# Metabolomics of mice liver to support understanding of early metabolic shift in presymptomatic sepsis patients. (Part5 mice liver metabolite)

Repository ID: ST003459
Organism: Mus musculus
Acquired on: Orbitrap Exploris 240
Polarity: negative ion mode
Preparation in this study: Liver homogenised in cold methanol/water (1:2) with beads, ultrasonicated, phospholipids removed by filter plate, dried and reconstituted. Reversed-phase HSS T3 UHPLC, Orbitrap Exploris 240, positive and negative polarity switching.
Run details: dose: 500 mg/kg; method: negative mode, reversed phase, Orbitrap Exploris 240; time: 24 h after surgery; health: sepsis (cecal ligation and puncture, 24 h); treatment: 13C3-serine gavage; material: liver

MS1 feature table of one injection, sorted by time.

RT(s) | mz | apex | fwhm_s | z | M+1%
645 | 162.934 | 4.0e4 | 36 | - | -
646 | 244.884 | 4.1e4 | 6 | - | -
646 | 672.780 | 3.9e4 | 46 | - | -
646 | 256.868 | 4.1e4 | 82 | - | -
647 | 181.908 | 4.3e4 | 7 | - | -
648 | 200.859 | 2.6e5 | 5 | - | -
648 | 134.895 | 1.7e5 | 3 | - | -
648 | 241.914 | 1.1e5 | 8 | - | -
648 | 201.867 | 9.8e4 | 12 | - | -
648 | 321.211 | 6.9e4 | 5 | - | -
648 | 86.947 | 4.4e4 | 8 | - | -
648 | 384.874 | 4.1e4 | 24 | - | -
650 | 557.337 | 7.7e4 | 3 | - | -
650 | 114.949 | 5.2e4 | 20 | - | -
651 | 223.901 | 1.2e5 | 10 | - | -
652 | 99.926 | 3.3e5 | 3 | - | -
652 | 212.911 | 2.8e5 | 4 | - | -
652 | 145.924 | 2.8e5 | 3 | - | -
652 | 134.895 | 2.2e5 | 4 | - | -
652 | 186.904 | 2.0e5 | 4 | - | -
652 | 102.932 | 1.9e5 | 3 | - | -
652 | 183.856 | 1.8e5 | 3 | - | -
652 | 83.931 | 1.4e5 | 5 | - | -
652 | 235.827 | 1.2e5 | 6 | - | -
652 | 121.905 | 1.1e5 | 6 | - | -
652 | 142.929 | 1.1e5 | 5 | - | -
652 | 174.926 | 6.4e4 | 10 | - | -
652 | 131.944 | 4.7e4 | 10 | - | -
652 | 174.952 | 4.3e4 | 27 | - | -
652 | 462.878 | 8.2e4 | 28 | - | -
652 | 309.857 | 4.7e4 | 11 | - | -
653 | 241.914 | 8.9e4 | 8 | - | -
653 | 257.920 | 4.0e4 | 68 | - | -
654 | 597.789 | 5.3e4 | 8 | - | -
654 | 550.800 | 5.2e4 | 17 | - | -
654 | 230.905 | 4.2e4 | 10 | - | -
654 | 660.709 | 4.0e4 | 4 | - | -
654 | 340.203 | 5.0e4 | 30 | - | -
655 | 256.868 | 4.0e4 | 117 | - | -
656 | 418.846 | 4.2e4 | 6 | - | -
656 | 601.363 | 4.0e4 | 4 | - | -
656 | 102.933 | 7.4e4 | 5 | - | -
656 | 519.778 | 4.3e4 | 87 | - | -
656 | 147.935 | 3.9e4 | 40 | - | -
657 | 524.775 | 5.5e4 | 51 | - | -
657 | 156.895 | 4.2e4 | 84 | - | -
657 | 667.705 | 4.1e4 | 11 | - | -
658 | 349.867 | 4.8e4 | 37 | - | -
659 | 223.901 | 1.1e5 | 8 | - | -
660 | 357.922 | 5.0e4 | 70 | - | -
660 | 178.961 | 4.2e4 | 9 | - | -
660 | 390.872 | 4.1e4 | 48 | - | -
661 | 187.889 | 4.4e4 | 72 | - | -
661 | 790.694 | 3.9e4 | 5 | - | -
661 | 793.690 | 5.1e4 | 66 | - | -
661 | 104.929 | 4.9e4 | 34 | - | -
661 | 235.933 | 4.6e4 | 7 | - | -
661 | 251.938 | 4.2e4 | 109 | - | -
662 | 102.933 | 7.9e4 | 11 | - | -
662 | 178.904 | 4.7e4 | 27 | - | -
662 | 271.228 | 4.3e4 | 5 | - | -
662 | 464.803 | 4.1e4 | 28 | - | -
662 | 155.897 | 4.0e4 | 12 | - | -
662 | 233.890 | 3.9e4 | 51 | - | -
663 | 248.922 | 4.0e4 | 5 | - | -
664 | 566.347 | 1.2e5 | 5 | 1 | 36
664 | 223.901 | 1.2e5 | 9 | - | -
665 | 529.803 | 3.2e5 | 3 | - | -
665 | 212.911 | 1.6e5 | 4 | - | -
665 | 183.856 | 1.4e5 | 4 | - | -
665 | 338.874 | 1.3e5 | 4 | - | -
665 | 515.823 | 1.1e5 | 5 | - | -
665 | 219.951 | 1.1e5 | 14 | - | -
665 | 527.808 | 9.4e4 | 3 | - | -
665 | 262.858 | 5.5e4 | 17 | - | -
665 | 561.866 | 5.5e4 | 8 | - | -
665 | 350.858 | 5.5e4 | 19 | - | -
665 | 418.846 | 4.2e4 | 22 | - | -
665 | 260.917 | 4.1e4 | 39 | - | -
666 | 540.331 | 4.3e4 | 4 | - | -
666 | 284.878 | 3.9e4 | 12 | - | -
667 | 99.926 | 2.9e5 | 3 | - | -
667 | 116.929 | 2.7e5 | 4 | - | -
667 | 115.921 | 2.6e5 | 3 | - | -
667 | 134.895 | 1.7e5 | 3 | - | -
667 | 98.939 | 1.6e5 | 3 | - | -
667 | 241.914 | 1.3e5 | 5 | - | -
667 | 83.931 | 9.4e4 | 5 | - | -
667 | 556.817 | 6.4e4 | 9 | - | -
667 | 142.929 | 4.7e4 | 10 | - | -
667 | 143.914 | 3.9e4 | 9 | - | -
667 | 342.854 | 4.1e4 | 61 | - | -
668 | 327.831 | 4.6e4 | 178 | - | -
668 | 463.890 | 3.9e4 | 14 | - | -
669 | 452.278 | 7.7e4 | 4 | - | -
669 | 199.887 | 4.2e4 | 166 | - | -
670 | 396.891 | 9.3e4 | 207 | - | -
671 | 209.919 | 4.1e4 | 11 | - | -
672 | 624.755 | 4.6e4 | 59 | - | -
673 | 102.934 | 8.6e4 | 9 | - | -
673 | 223.901 | 1.2e5 | 8 | - | -
675 | 372.901 | 4.1e4 | 25 | - | -
676 | 219.951 | 1.0e5 | 9 | - | -
676 | 162.934 | 4.3e4 | 20 | - | -
677 | 412.192 | 1.0e5 | 3 | - | -
677 | 294.880 | 4.6e4 | 114 | - | -
678 | 102.934 | 1.0e5 | 6 | - | -
679 | 349.903 | 5.0e4 | 135 | - | -
679 | 223.901 | 1.1e5 | 7 | - | -
679 | 471.837 | 5.6e4 | 31 | - | -
681 | 219.951 | 1.1e5 | 7 | - | -
683 | 690.749 | 3.9e4 | 4 | - | -
684 | 462.878 | 6.0e4 | 7 | - | -
684 | 101.981 | 4.5e4 | 35 | - | -
684 | 355.849 | 4.0e4 | 3 | - | -
684 | 522.776 | 3.9e4 | 14 | - | -
685 | 619.767 | 4.4e4 | 54 | - | -
685 | 178.904 | 3.8e4 | 20 | - | -
685 | 358.841 | 4.5e4 | 117 | - | -
686 | 452.923 | 4.9e4 | 185 | - | -
686 | 594.839 | 4.0e4 | 26 | - | -
687 | 83.931 | 5.1e4 | 8 | - | -
687 | 187.889 | 4.2e4 | 113 | - | -
687 | 131.944 | 3.9e4 | 3 | - | -
687 | 223.901 | 1.6e5 | 12 | - | -
687 | 212.921 | 5.5e4 | 10 | - | -
687 | 290.890 | 4.4e4 | 36 | - | -
688 | 102.934 | 7.9e4 | 17 | - | -
688 | 149.004 | 4.0e4 | 95 | - | -
690 | 349.866 | 5.0e4 | 13 | - | -
690 | 519.778 | 4.5e4 | 38 | - | -
691 | 224.909 | 4.2e4 | 68 | - | -
692 | 155.897 | 4.2e4 | 43 | - | -
692 | 309.857 | 4.8e4 | 111 | - | -
692 | 654.806 | 4.5e4 | 77 | - | -
693 | 462.878 | 7.8e4 | 9 | - | -
694 | 411.881 | 5.8e4 | 63 | - | -
694 | 340.203 | 4.3e4 | 13 | - | -
694 | 271.228 | 3.9e4 | 9 | - | -
696 | 212.911 | 2.8e5 | 3 | - | -
696 | 219.951 | 1.6e5 | 22 | - | -
696 | 223.901 | 1.4e5 | 18 | - | -
696 | 338.874 | 1.3e5 | 3 | - | -
696 | 183.856 | 1.0e5 | 3 | - | -
696 | 241.914 | 9.6e4 | 11 | - | -
696 | 269.877 | 6.9e4 | 16 | - | -
696 | 482.811 | 6.5e4 | 8 | - | -
696 | 87.925 | 5.6e4 | 24 | - | -
696 | 550.799 | 5.3e4 | 5 | - | -
696 | 244.884 | 5.3e4 | 8 | - | -
696 | 500.784 | 4.7e4 | 6 | - | -
696 | 342.825 | 4.6e4 | 13 | - | -
696 | 390.873 | 4.4e4 | 15 | - | -
696 | 527.808 | 4.3e4 | 20 | - | -
696 | 285.853 | 4.2e4 | 26 | - | -
696 | 133.907 | 1.9e5 | 201 | - | -
696 | 98.939 | 1.3e5 | 3 | - | -
696 | 385.163 | 4.3e4 | 6 | - | -
697 | 673.742 | 4.9e4 | 48 | - | -
697 | 778.712 | 3.9e4 | 10 | - | -
698 | 496.790 | 5.9e4 | 18 | - | -
698 | 270.971 | 4.8e4 | 324 | - | -
698 | 216.870 | 4.2e4 | 70 | - | -
698 | 305.870 | 4.2e4 | 120 | - | -
698 | 228.897 | 4.0e4 | 13 | - | -
700 | 478.294 | 3.9e4 | 5 | - | -
700 | 339.233 | 4.3e4 | 5 | - | -
701 | 199.887 | 5.5e4 | 23 | - | -
702 | 297.925 | 4.1e4 | 28 | - | -
702 | 227.901 | 4.5e4 | 78 | - | -
702 | 257.920 | 4.3e4 | 20 | - | -
702 | 285.853 | 4.2e4 | 4 | - | -
702 | 288.936 | 4.0e4 | 78 | - | -
702 | 624.755 | 4.0e4 | 16 | - | -
702 | 284.878 | 3.8e4 | 9 | - | -
703 | 274.960 | 4.0e4 | 35 | - | -
704 | 212.911 | 2.7e5 | 3 | - | -
704 | 134.895 | 1.5e5 | 5 | - | -
704 | 183.856 | 1.4e5 | 3 | - | -
704 | 225.799 | 1.1e5 | 5 | - | -
704 | 201.866 | 1.0e5 | 5 | - | -
704 | 145.923 | 9.9e4 | 6 | - | -
704 | 235.827 | 8.3e4 | 5 | - | -
704 | 165.894 | 5.5e4 | 7 | - | -
704 | 397.138 | 5.0e4 | 5 | - | -
704 | 174.952 | 4.3e4 | 14 | - | -
704 | 202.929 | 4.0e4 | 10 | - | -
705 | 463.890 | 4.9e4 | 41 | - | -
706 | 680.058 | 1.4e5 | 5 | 1 | 41
706 | 670.029 | 6.9e4 | 5 | 1 | 56
706 | 224.909 | 5.0e4 | 4 | - | -
706 | 451.808 | 4.3e4 | 69 | - | -
706 | 353.849 | 6.8e4 | 42 | - | -
707 | 102.933 | 7.3e4 | 11 | - | -
708 | 191.946 | 3.9e4 | 43 | - | -
708 | 462.878 | 7.3e4 | 14 | - | -
708 | 302.874 | 4.8e4 | 161 | - | -
709 | 289.895 | 4.4e4 | 80 | - | -
710 | 124.891 | 4.3e4 | 113 | - | -
711 | 478.777 | 5.0e4 | 195 | - | -
